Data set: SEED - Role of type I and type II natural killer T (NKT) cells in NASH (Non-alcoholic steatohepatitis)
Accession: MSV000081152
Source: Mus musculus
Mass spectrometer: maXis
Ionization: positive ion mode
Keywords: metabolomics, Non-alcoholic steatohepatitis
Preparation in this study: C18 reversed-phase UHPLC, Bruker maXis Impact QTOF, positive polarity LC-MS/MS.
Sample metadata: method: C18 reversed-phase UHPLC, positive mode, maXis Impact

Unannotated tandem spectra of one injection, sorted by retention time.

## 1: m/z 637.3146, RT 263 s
mass:
86.0937,120.0768,136.0725,195.0710,212.0959,217.1286,233.1579,245.1223,300.1243,341.1508,342.1357,359.1603,472.2421,637.3160
Abundance:
35.33,97.46,22.63,20.78,45.12,25.98,38.48,28.96,34.81,25.20,52.29,100.00,26.76,20.45

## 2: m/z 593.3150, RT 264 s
mass:
229.1487,271.1365,343.1550,344.1619,345.1651,346.1691,466.2206,467.2254,468.2352,469.2416,470.2474,471.2534,591.2999,593.3160
Abundance:
1.40,1.41,95.12,100.00,21.96,2.37,3.04,4.05,21.17,17.15,6.70,1.30,10.61,35.86

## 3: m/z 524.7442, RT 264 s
mass:
86.0939,110.0676,120.0771,121.0796,166.0822,181.1012,209.0991,217.1272,219.1424,247.1350,279.1623,324.1200,395.1560,510.1796
Abundance:
49.29,29.66,100.00,11.58,17.49,13.54,20.18,16.35,46.04,27.34,19.95,15.33,9.58,29.93

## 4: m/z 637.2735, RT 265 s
mass:
86.0936,104.0492,120.0765,136.0714,143.1132,165.0493,182.0758,221.1214,276.1273,302.0901,302.1444,377.1700,385.1241,403.1349
Abundance:
44.14,19.76,22.55,80.66,30.88,63.23,100.00,17.59,18.21,26.56,19.08,19.52,24.95,26.68

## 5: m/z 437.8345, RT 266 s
mass:
84.0428,86.0938,88.0359,102.0511,119.0456,120.0775,127.0467,136.0717,165.0486,182.0760,287.0933,379.1635,402.1641,423.1529
Abundance:
15.76,22.89,18.15,13.04,15.34,17.63,12.48,100.00,23.16,14.93,13.42,21.15,19.67,11.99

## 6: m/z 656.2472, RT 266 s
mass:
86.0943,120.0773,136.0707,402.1634,494.2040,517.2056,517.7109,551.7156,574.7175,575.2214,575.7170,598.7361,599.2350,656.2484
Abundance:
14.06,18.14,32.15,11.80,11.62,23.43,14.32,12.83,33.13,19.53,12.42,25.10,23.17,100.00

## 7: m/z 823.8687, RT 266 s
mass:
86.0933,120.0767,136.0715,159.0870,171.0712,189.0812,217.0752,251.0946,279.0897,565.2936,566.2961,696.3294,697.3307,809.4074
Abundance:
28.98,43.07,100.00,28.22,36.67,56.35,54.35,22.55,22.40,71.78,27.15,58.69,23.39,31.15

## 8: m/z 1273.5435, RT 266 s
mass:
532.1859,550.2000,678.2537,679.2556,724.3502,791.3348,792.3381,922.3729,923.3734,979.3898,980.3960,1092.4731,1093.4738,1273.5446
Abundance:
18.53,17.81,56.20,21.01,19.43,100.00,41.02,57.81,27.25,42.92,21.15,60.50,34.38,90.72

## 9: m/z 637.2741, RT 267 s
mass:
86.0939,102.0517,120.0762,136.0715,143.1140,165.0493,182.0760,221.1214,276.1251,295.1586,302.0892,385.1252,403.1361,532.1874
Abundance:
65.04,22.12,51.76,86.91,46.63,76.12,100.00,23.85,23.43,22.64,44.12,24.51,34.42,22.34

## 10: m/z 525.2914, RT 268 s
mass:
72.0789,86.0938,120.0767,121.0805,136.0715,166.0809,185.1600,213.1537,219.1431,220.1455,247.1365,248.1400,279.1624,280.1656
Abundance:
8.12,27.00,80.42,12.34,5.22,15.32,8.37,6.62,100.00,17.00,58.64,10.67,34.69,7.35

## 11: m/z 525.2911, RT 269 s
mass:
72.0797,86.0940,120.0772,121.0805,166.0818,185.1586,213.1533,219.1425,220.1458,247.1371,248.1396,279.1629,280.1645,360.2144
Abundance:
5.57,22.69,100.00,7.78,12.41,9.46,5.14,98.24,14.51,42.68,5.96,27.49,4.54,2.82

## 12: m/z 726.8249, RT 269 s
mass:
110.0677,136.0714,171.0711,189.0815,209.0969,217.0754,251.0951,251.1426,340.1346,382.2338,453.2149,453.2705,584.3060,697.3850
Abundance:
31.67,100.00,29.71,41.58,20.86,63.13,24.50,17.93,25.12,38.35,18.43,23.08,32.32,25.98
